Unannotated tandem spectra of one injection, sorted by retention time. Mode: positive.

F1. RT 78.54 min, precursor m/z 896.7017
184.014 → 45, 293.223 → 5, 311.275 → 10, 313.342 → 5, 549.447 → 5, 550.512 → 4, 551.491 → 59, 552.169 → 7, 575.501 → 36, 577.632 → 13, 597.482 → 7, 599.450 → 33, 601.605 → 8, 623.580 → 32, 625.568 → 7, 651.673 → 3, 711.627 → 3, 755.915 → 3, 838.721 → 6, 861.837 → 4, 878.640 → 14, 879.740 → 100

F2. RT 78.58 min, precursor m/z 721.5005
181.049 → 5, 184.061 → 100, 185.096 → 20, 479.380 → 6, 482.392 → 5, 483.487 → 8, 497.466 → 6, 519.474 → 7, 525.662 → 6, 537.568 → 24, 575.491 → 9, 580.667 → 16, 597.517 → 27, 617.696 → 7, 633.296 → 5, 658.603 → 6, 661.526 → 18, 663.472 → 13, 685.628 → 6, 686.478 → 12, 703.621 → 59, 704.326 → 12

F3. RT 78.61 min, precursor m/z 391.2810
71.102 → 13, 113.031 → 40, 148.921 → 100, 166.948 → 24, 251.216 → 3, 260.894 → 22, 279.086 → 92, 294.318 → 3, 319.250 → 2, 331.240 → 3, 333.197 → 3, 355.389 → 2, 373.286 → 13, 374.382 → 3

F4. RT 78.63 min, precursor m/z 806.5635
183.959 → 66, 390.324 → 2, 392.379 → 3, 415.477 → 2, 417.371 → 2, 480.361 → 3, 507.469 → 3, 623.633 → 8, 665.618 → 8, 676.353 → 4, 678.325 → 3, 682.724 → 30, 683.616 → 4, 746.589 → 4, 747.567 → 43, 748.517 → 100, 788.784 → 11, 789.632 → 4

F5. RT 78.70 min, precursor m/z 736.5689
124.999 → 4, 184.072 → 100, 185.076 → 24, 186.077 → 11

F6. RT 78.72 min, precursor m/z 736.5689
184.024 → 100, 185.001 → 36, 186.132 → 20, 364.261 → 2, 439.445 → 3, 480.439 → 4, 497.466 → 2, 498.459 → 3, 595.550 → 3, 663.401 → 6, 676.554 → 5, 678.515 → 3, 701.675 → 4, 718.594 → 12, 719.608 → 4

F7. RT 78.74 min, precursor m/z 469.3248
170.962 → 6, 213.150 → 6, 311.196 → 10, 314.126 → 7, 321.362 → 6, 329.191 → 37, 330.167 → 7, 344.136 → 8, 351.236 → 8, 381.248 → 7, 385.031 → 6, 393.330 → 9, 395.135 → 20, 409.374 → 17, 410.295 → 11, 411.286 → 45, 423.201 → 19, 426.966 → 10, 433.412 → 6, 451.313 → 100, 452.260 → 65, 453.263 → 10

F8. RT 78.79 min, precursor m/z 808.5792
184.016 → 78, 184.932 → 3, 392.313 → 4, 417.410 → 2, 509.512 → 2, 537.511 → 3, 549.600 → 3, 609.631 → 2, 625.631 → 11, 626.662 → 3, 667.600 → 6, 683.746 → 4, 684.710 → 9, 748.560 → 5, 749.535 → 64, 750.566 → 100, 751.372 → 2, 773.714 → 2, 790.624 → 11, 791.731 → 3

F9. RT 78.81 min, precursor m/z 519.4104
239.179 → 8, 253.151 → 11, 316.185 → 5, 327.180 → 5, 331.296 → 5, 375.180 → 6, 387.213 → 7, 403.995 → 6, 425.378 → 9, 427.407 → 11, 443.343 → 16, 445.186 → 10, 447.433 → 10, 459.146 → 25, 460.104 → 10, 461.340 → 24, 462.442 → 6, 473.421 → 9, 483.319 → 5, 484.449 → 8, 501.498 → 100, 502.686 → 22

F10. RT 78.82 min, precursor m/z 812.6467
183.950 → 100, 185.009 → 12, 185.878 → 2, 524.424 → 3, 627.517 → 3, 629.610 → 3, 671.613 → 11, 752.747 → 6, 753.535 → 18, 754.614 → 24, 769.547 → 4, 776.578 → 3, 794.654 → 18, 795.628 → 6

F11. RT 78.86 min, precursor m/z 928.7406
578.636 → 6, 579.510 → 12, 599.574 → 6, 601.568 → 11, 603.620 → 12, 605.584 → 17, 607.749 → 10, 626.922 → 10, 627.654 → 23, 628.682 → 11, 629.647 → 31, 647.731 → 9, 649.641 → 9, 654.568 → 6, 655.567 → 12, 734.632 → 16, 782.653 → 13, 868.608 → 8, 869.815 → 7, 870.654 → 18, 910.944 → 24, 911.881 → 100

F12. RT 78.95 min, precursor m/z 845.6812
183.982 → 100, 184.956 → 20, 185.984 → 3, 704.750 → 3, 786.703 → 2, 787.660 → 3, 827.786 → 14, 828.787 → 8

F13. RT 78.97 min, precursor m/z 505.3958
175.165 → 11, 183.060 → 7, 225.287 → 6, 239.189 → 7, 280.967 → 10, 310.262 → 5, 323.357 → 5, 411.281 → 7, 415.316 → 5, 416.261 → 6, 429.320 → 30, 430.358 → 9, 433.528 → 7, 446.103 → 17, 447.173 → 14, 450.404 → 6, 461.467 → 8, 475.437 → 8, 487.359 → 100, 488.410 → 42, 489.379 → 15, 496.307 → 11

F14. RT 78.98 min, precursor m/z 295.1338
123.111 → 11, 140.181 → 8, 179.154 → 5, 207.118 → 8, 209.174 → 5, 212.271 → 7, 213.251 → 6, 222.237 → 8, 223.173 → 22, 235.219 → 27, 236.155 → 6, 237.088 → 100, 238.228 → 24, 239.152 → 7, 251.232 → 9, 252.223 → 6, 253.114 → 17, 259.226 → 8, 262.230 → 6, 267.198 → 7, 277.178 → 90, 278.257 → 26

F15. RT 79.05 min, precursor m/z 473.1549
100.111 → 2, 103.075 → 15, 116.967 → 22, 150.984 → 2, 195.035 → 100, 237.081 → 43, 305.092 → 4, 361.153 → 20, 417.217 → 28

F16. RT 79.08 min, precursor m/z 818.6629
184.001 → 100, 185.029 → 7, 519.442 → 4, 521.473 → 5, 523.468 → 2, 547.510 → 2, 573.567 → 3, 601.519 → 3, 662.905 → 3, 663.521 → 5, 677.555 → 11, 758.615 → 2, 759.526 → 3, 760.569 → 9, 775.533 → 4, 800.661 → 15, 801.766 → 8

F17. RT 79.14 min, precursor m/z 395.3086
109.137 → 6, 123.138 → 4, 153.082 → 5, 165.112 → 8, 176.037 → 5, 179.156 → 5, 269.323 → 7, 271.330 → 4, 281.200 → 6, 283.078 → 6, 307.193 → 8, 311.294 → 8, 317.081 → 6, 325.303 → 4, 335.174 → 27, 337.225 → 11, 338.235 → 6, 349.406 → 9, 350.308 → 4, 359.340 → 8, 377.289 → 100, 378.319 → 21

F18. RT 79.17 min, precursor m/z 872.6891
183.979 → 43, 185.035 → 10, 185.925 → 3, 210.116 → 7, 287.261 → 3, 551.486 → 22, 573.628 → 16, 575.479 → 41, 576.200 → 3, 577.566 → 15, 599.431 → 52, 601.661 → 10, 627.555 → 6, 687.628 → 5, 703.862 → 3, 731.484 → 4, 812.752 → 3, 814.703 → 4, 829.253 → 5, 837.758 → 11, 854.771 → 20, 855.717 → 100

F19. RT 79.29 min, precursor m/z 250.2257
111.096 → 7, 138.129 → 100, 140.145 → 20, 152.179 → 2, 153.069 → 27, 154.185 → 3, 156.090 → 3, 176.157 → 3, 178.119 → 63, 179.223 → 48, 190.091 → 49, 191.207 → 8, 192.239 → 3, 193.174 → 65, 206.213 → 2, 208.188 → 3, 216.042 → 3, 218.153 → 2, 232.153 → 37, 233.158 → 13

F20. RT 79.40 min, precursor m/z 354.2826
103.079 → 100, 175.083 → 66, 336.367 → 7, 337.221 → 32

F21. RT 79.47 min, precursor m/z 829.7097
183.976 → 100, 184.824 → 4, 630.670 → 3, 646.676 → 4, 688.668 → 9, 769.539 → 4, 770.441 → 11, 771.532 → 7, 811.713 → 31, 812.638 → 5

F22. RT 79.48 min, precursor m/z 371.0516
116.967 → 14, 118.983 → 2, 159.014 → 3, 192.896 → 2, 195.035 → 100, 268.948 → 7, 285.008 → 12, 310.994 → 9, 329.005 → 9, 353.042 → 4, 355.068 → 13, 371.051 → 5

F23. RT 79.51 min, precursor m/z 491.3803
137.165 → 7, 283.252 → 4, 333.121 → 7, 337.184 → 5, 349.199 → 8, 355.164 → 8, 379.202 → 7, 389.773 → 6, 403.075 → 15, 415.291 → 9, 417.218 → 6, 431.354 → 21, 432.323 → 10, 433.270 → 17, 434.321 → 9, 435.339 → 10, 448.290 → 5, 449.306 → 8, 456.158 → 8, 473.274 → 100, 474.271 → 33, 482.879 → 14

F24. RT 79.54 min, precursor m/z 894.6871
184.096 → 76, 311.244 → 7, 549.577 → 62, 573.649 → 13, 575.593 → 35, 579.505 → 12, 595.584 → 7, 597.496 → 19, 599.616 → 14, 621.569 → 21, 623.673 → 15, 649.591 → 18, 709.601 → 8, 711.625 → 14, 753.645 → 7, 809.592 → 42, 834.908 → 11, 835.584 → 100, 836.541 → 21, 859.744 → 12, 876.711 → 19, 877.810 → 84

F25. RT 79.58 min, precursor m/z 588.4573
142.153 → 47, 195.099 → 9, 220.180 → 11, 330.199 → 12, 356.407 → 9, 378.160 → 12, 458.287 → 19, 489.235 → 9, 493.269 → 10, 500.492 → 9, 512.391 → 15, 516.510 → 17, 518.573 → 18, 527.372 → 12, 528.445 → 22, 530.409 → 40, 542.612 → 10, 553.395 → 18, 558.429 → 9, 560.528 → 11, 570.463 → 100, 571.539 → 51

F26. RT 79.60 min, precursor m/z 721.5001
184.026 → 100, 185.065 → 21, 345.234 → 5, 385.868 → 9, 415.154 → 5, 421.437 → 5, 422.862 → 5, 493.309 → 5, 509.511 → 6, 537.551 → 12, 547.533 → 6, 551.548 → 6, 580.541 → 9, 597.546 → 35, 645.470 → 5, 661.638 → 9, 663.507 → 16, 664.512 → 5, 665.424 → 6, 687.278 → 6, 703.598 → 37, 704.620 → 9

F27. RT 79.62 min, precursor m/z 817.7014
183.994 → 100, 184.988 → 15, 186.085 → 5, 676.618 → 4, 677.594 → 2, 758.696 → 3, 759.766 → 3, 774.590 → 2, 775.675 → 3, 799.727 → 19, 800.737 → 3

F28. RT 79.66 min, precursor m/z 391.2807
113.071 → 31, 148.976 → 94, 166.942 → 20, 260.018 → 3, 261.150 → 11, 279.087 → 100, 331.212 → 2, 373.282 → 11, 374.393 → 6

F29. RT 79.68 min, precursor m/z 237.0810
116.967 → 67, 117.970 → 29, 134.978 → 6, 135.981 → 3, 138.142 → 2, 178.121 → 6, 195.035 → 51, 196.038 → 100, 208.912 → 2

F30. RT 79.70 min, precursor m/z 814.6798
184.016 → 100, 185.000 → 11, 629.677 → 2, 673.544 → 7, 755.545 → 3, 756.666 → 4, 771.521 → 8, 796.095 → 4, 796.782 → 22, 797.734 → 3

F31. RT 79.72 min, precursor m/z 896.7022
183.994 → 69, 311.228 → 6, 313.305 → 3, 549.567 → 4, 551.547 → 63, 552.428 → 3, 575.498 → 27, 577.492 → 10, 597.404 → 10, 599.519 → 32, 601.469 → 9, 623.546 → 32, 625.507 → 6, 711.770 → 3, 811.567 → 15, 836.545 → 3, 837.712 → 5, 838.772 → 5, 860.714 → 3, 861.752 → 5, 878.799 → 12, 879.882 → 100

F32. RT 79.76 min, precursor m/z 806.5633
183.998 → 88, 385.254 → 2, 390.260 → 5, 392.304 → 4, 420.338 → 3, 496.367 → 3, 549.678 → 3, 607.647 → 2, 623.523 → 19, 665.560 → 10, 682.608 → 66, 683.641 → 10, 730.437 → 3, 746.728 → 10, 747.530 → 58, 748.613 → 100, 763.662 → 3, 770.698 → 3, 777.071 → 2, 787.758 → 2, 788.649 → 16, 789.702 → 5

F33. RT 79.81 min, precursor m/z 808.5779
184.003 → 94, 184.998 → 5, 390.425 → 2, 392.286 → 4, 535.495 → 2, 552.450 → 2, 625.599 → 22, 626.697 → 3, 667.620 → 8, 683.776 → 4, 684.667 → 12, 748.696 → 4, 749.531 → 89, 750.543 → 100, 790.623 → 7, 791.585 → 5

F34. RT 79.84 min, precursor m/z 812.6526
183.987 → 100, 184.970 → 15, 617.990 → 2, 627.602 → 6, 629.671 → 2, 671.501 → 14, 728.399 → 6, 752.582 → 4, 753.559 → 22, 754.595 → 14, 769.624 → 5, 770.493 → 3, 794.027 → 4, 794.691 → 22, 795.702 → 4

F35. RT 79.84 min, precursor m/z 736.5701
184.072 → 100, 185.076 → 25, 186.076 → 11, 736.563 → 2

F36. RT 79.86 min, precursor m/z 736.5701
184.008 → 100, 185.083 → 29, 186.032 → 12, 439.454 → 3, 498.406 → 3, 519.524 → 3, 662.607 → 2, 663.498 → 6, 678.589 → 2, 701.701 → 4, 718.630 → 7, 719.574 → 7

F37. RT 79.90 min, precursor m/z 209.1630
85.109 → 3, 111.150 → 3, 123.167 → 3, 124.999 → 2, 137.052 → 8, 138.147 → 4, 139.152 → 3, 149.105 → 24, 150.045 → 3, 152.091 → 100, 163.161 → 4, 165.154 → 6, 167.114 → 13, 181.150 → 4, 191.093 → 84, 192.084 → 37

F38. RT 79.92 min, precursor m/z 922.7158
311.219 → 9, 313.156 → 3, 339.309 → 4, 369.261 → 3, 575.576 → 18, 576.718 → 7, 577.577 → 100, 578.692 → 4, 600.861 → 2, 601.608 → 22, 603.668 → 7, 623.508 → 20, 625.554 → 15, 649.514 → 32, 782.600 → 3, 837.673 → 51, 863.628 → 3, 864.652 → 4, 887.818 → 7, 904.153 → 3, 904.929 → 8, 905.799 → 69

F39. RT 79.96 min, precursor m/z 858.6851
183.974 → 100, 184.978 → 2, 196.153 → 5, 594.513 → 3, 601.623 → 3, 602.680 → 10, 664.657 → 3, 675.637 → 4, 689.558 → 2, 717.716 → 25, 735.513 → 5, 771.614 → 3, 798.597 → 15, 799.517 → 27, 800.685 → 9, 812.941 → 2, 814.127 → 2, 823.557 → 3, 826.754 → 2, 840.681 → 28, 841.676 → 4, 849.867 → 4

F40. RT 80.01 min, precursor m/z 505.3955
168.994 → 4, 183.073 → 6, 253.079 → 11, 269.259 → 6, 282.237 → 5, 282.999 → 5, 284.909 → 5, 364.300 → 13, 369.255 → 4, 375.223 → 6, 388.415 → 4, 393.359 → 5, 429.119 → 13, 444.937 → 18, 446.010 → 6, 447.357 → 14, 448.346 → 14, 459.528 → 16, 461.375 → 6, 469.387 → 7, 487.404 → 100, 488.314 → 25

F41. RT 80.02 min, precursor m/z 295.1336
111.076 → 4, 141.173 → 4, 149.133 → 5, 153.094 → 4, 165.179 → 7, 182.154 → 8, 183.110 → 6, 193.071 → 6, 195.144 → 5, 207.126 → 7, 221.134 → 9, 222.230 → 8, 223.175 → 23, 235.160 → 29, 236.204 → 5, 237.068 → 97, 238.240 → 18, 249.279 → 6, 253.213 → 8, 259.216 → 9, 277.125 → 100, 278.124 → 19

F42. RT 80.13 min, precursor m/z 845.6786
184.006 → 100, 184.981 → 18, 186.065 → 2, 704.583 → 5, 827.730 → 15, 828.768 → 8

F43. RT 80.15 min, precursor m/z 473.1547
100.111 → 2, 103.075 → 12, 116.967 → 17, 134.978 → 3, 167.154 → 3, 195.035 → 100, 237.081 → 43, 305.090 → 3, 361.153 → 20, 417.217 → 30

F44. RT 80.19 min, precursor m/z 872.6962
184.013 → 66, 185.041 → 8, 186.085 → 4, 210.217 → 3, 551.520 → 21, 552.463 → 3, 573.600 → 16, 574.900 → 3, 575.604 → 54, 577.511 → 16, 599.463 → 43, 601.608 → 10, 627.534 → 2, 687.678 → 4, 731.677 → 4, 784.800 → 3, 812.682 → 3, 814.794 → 2, 837.878 → 12, 854.553 → 12, 855.752 → 100, 856.903 → 3

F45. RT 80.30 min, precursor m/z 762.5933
184.012 → 100, 185.001 → 10, 186.061 → 2, 378.307 → 4, 621.499 → 15, 663.401 → 34, 704.568 → 3, 719.556 → 9, 744.765 → 10

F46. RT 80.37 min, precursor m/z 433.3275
85.076 → 28, 127.009 → 58, 141.093 → 58, 148.973 → 19, 208.935 → 6, 210.931 → 10, 239.165 → 6, 275.101 → 100, 289.154 → 81, 293.179 → 24, 303.207 → 5, 307.200 → 24, 318.959 → 13, 320.849 → 75, 321.936 → 7, 322.851 → 65, 373.248 → 14, 375.233 → 7, 397.373 → 5, 415.295 → 35, 416.254 → 16, 425.099 → 5

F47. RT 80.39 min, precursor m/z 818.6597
184.008 → 100, 184.999 → 15, 186.004 → 4, 478.688 → 2, 519.565 → 3, 520.522 → 4, 522.488 → 4, 524.613 → 3, 602.477 → 4, 663.506 → 3, 664.496 → 6, 678.724 → 12, 679.662 → 3, 759.655 → 5, 760.641 → 6, 761.636 → 7, 762.711 → 2, 776.593 → 8, 777.683 → 4, 783.650 → 5, 801.716 → 21, 802.650 → 15

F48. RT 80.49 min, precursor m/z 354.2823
103.056 → 100, 174.215 → 2, 175.071 → 63, 266.991 → 3, 336.325 → 8, 337.215 → 32

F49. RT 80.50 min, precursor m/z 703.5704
183.969 → 100, 339.270 → 3, 340.335 → 5, 364.196 → 14, 365.235 → 12, 605.567 → 3, 643.632 → 3, 685.655 → 23, 686.504 → 3

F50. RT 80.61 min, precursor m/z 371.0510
116.967 → 17, 159.014 → 3, 192.896 → 3, 195.035 → 100, 268.948 → 7, 285.008 → 13, 310.995 → 8, 329.005 → 7, 353.042 → 3, 355.067 → 10, 371.053 → 3

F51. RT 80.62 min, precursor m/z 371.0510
129.061 → 3, 147.031 → 2, 194.985 → 7, 241.093 → 2, 259.140 → 9, 295.126 → 2, 310.999 → 5, 328.976 → 16, 353.224 → 12, 355.024 → 100, 355.730 → 5

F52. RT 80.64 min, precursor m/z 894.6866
183.967 → 63, 547.620 → 7, 549.626 → 48, 573.517 → 5, 575.586 → 24, 593.576 → 6, 595.480 → 8, 597.525 → 22, 599.691 → 8, 603.568 → 5, 621.508 → 18, 623.551 → 7, 649.597 → 7, 711.608 → 26, 809.603 → 43, 834.718 → 23, 835.587 → 100, 836.747 → 17, 859.804 → 9, 876.339 → 12, 877.643 → 66, 878.317 → 6

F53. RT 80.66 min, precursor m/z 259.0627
95.110 → 14, 109.079 → 17, 159.108 → 14, 163.170 → 32, 175.167 → 15, 177.119 → 27, 185.078 → 13, 187.040 → 22, 198.953 → 77, 199.844 → 34, 201.242 → 14, 202.151 → 25, 203.161 → 19, 212.946 → 21, 214.127 → 20, 215.092 → 29, 216.255 → 24, 217.172 → 97, 231.165 → 24, 241.139 → 100, 242.236 → 40, 243.166 → 13

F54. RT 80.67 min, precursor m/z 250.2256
138.087 → 100, 139.100 → 4, 140.112 → 21, 152.188 → 4, 153.057 → 25, 154.029 → 3, 156.088 → 3, 176.173 → 4, 178.084 → 65, 179.135 → 33, 190.094 → 36, 191.106 → 3, 192.148 → 7, 193.176 → 62, 194.172 → 2, 204.139 → 3, 232.130 → 23, 233.105 → 10

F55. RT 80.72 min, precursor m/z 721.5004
184.054 → 100, 185.089 → 17, 313.305 → 9, 465.404 → 7, 469.321 → 7, 483.367 → 6, 493.430 → 6, 497.525 → 8, 530.611 → 6, 537.536 → 11, 552.540 → 6, 580.614 → 14, 591.272 → 8, 597.579 → 21, 645.555 → 6, 647.732 → 6, 661.483 → 30, 662.452 → 9, 663.547 → 15, 678.583 → 7, 702.887 → 17, 703.607 → 49

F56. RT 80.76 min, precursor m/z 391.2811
113.090 → 38, 148.937 → 96, 167.025 → 16, 261.008 → 26, 279.119 → 100, 294.268 → 4, 331.248 → 6, 333.257 → 2, 348.134 → 3, 363.361 → 2, 373.278 → 14, 374.319 → 9

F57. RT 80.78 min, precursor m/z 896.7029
183.973 → 49, 287.201 → 2, 311.158 → 4, 313.298 → 6, 549.539 → 8, 551.492 → 77, 552.587 → 4, 575.559 → 29, 577.578 → 11, 597.583 → 9, 599.517 → 34, 601.584 → 8, 603.515 → 2, 623.446 → 25, 625.536 → 3, 811.694 → 10, 837.687 → 9, 838.764 → 5, 861.818 → 4, 878.703 → 9, 879.851 → 100, 880.741 → 3

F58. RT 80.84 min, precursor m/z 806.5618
183.964 → 100, 364.206 → 3, 390.318 → 5, 392.218 → 5, 415.420 → 3, 417.420 → 6, 535.673 → 4, 550.410 → 5, 623.599 → 9, 664.449 → 2, 665.606 → 16, 682.657 → 71, 683.668 → 9, 747.442 → 85, 748.485 → 81, 749.350 → 3, 761.389 → 2, 763.466 → 5, 770.751 → 3, 787.970 → 7, 788.693 → 20, 789.541 → 5

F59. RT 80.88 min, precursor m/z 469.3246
227.154 → 8, 251.182 → 6, 283.242 → 8, 329.175 → 48, 330.203 → 14, 345.341 → 6, 353.305 → 5, 381.353 → 8, 383.174 → 6, 391.394 → 8, 393.359 → 8, 395.361 → 12, 409.139 → 23, 411.181 → 26, 412.262 → 8, 415.294 → 5, 423.323 → 5, 427.187 → 8, 433.251 → 10, 451.257 → 100, 452.252 → 34, 461.251 → 7

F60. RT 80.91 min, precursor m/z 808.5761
184.028 → 81, 185.065 → 3, 391.371 → 2, 392.347 → 4, 417.473 → 2, 509.718 → 3, 521.621 → 2, 535.572 → 3, 537.512 → 5, 551.432 → 2, 625.612 → 22, 626.761 → 5, 667.542 → 7, 683.716 → 3, 684.712 → 13, 748.418 → 3, 749.536 → 100, 750.555 → 64, 751.558 → 3, 790.003 → 4, 790.679 → 9, 791.628 → 6

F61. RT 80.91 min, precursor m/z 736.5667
124.999 → 4, 184.072 → 100, 185.076 → 24, 186.076 → 11

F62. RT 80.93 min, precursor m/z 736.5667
184.021 → 100, 185.035 → 29, 186.079 → 9, 439.485 → 7, 479.355 → 3, 491.440 → 4, 498.481 → 3, 595.460 → 4, 663.688 → 5, 678.563 → 2, 701.655 → 4, 718.687 → 17, 719.572 → 7

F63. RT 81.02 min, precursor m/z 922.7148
311.249 → 5, 313.171 → 5, 575.438 → 15, 576.484 → 13, 577.504 → 100, 578.513 → 3, 599.618 → 3, 600.705 → 5, 601.600 → 21, 603.515 → 6, 607.485 → 4, 621.500 → 4, 623.620 → 13, 625.573 → 13, 631.419 → 3, 649.489 → 34, 651.489 → 3, 837.735 → 44, 863.684 → 5, 887.771 → 5, 904.625 → 8, 905.718 → 88

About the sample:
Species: Mus musculus
Material: lung
Method: LC-MS/MS lipidomics, HSS T3 column, Velos Orbitrap, positive mode
Strain: C57BL/6J
Data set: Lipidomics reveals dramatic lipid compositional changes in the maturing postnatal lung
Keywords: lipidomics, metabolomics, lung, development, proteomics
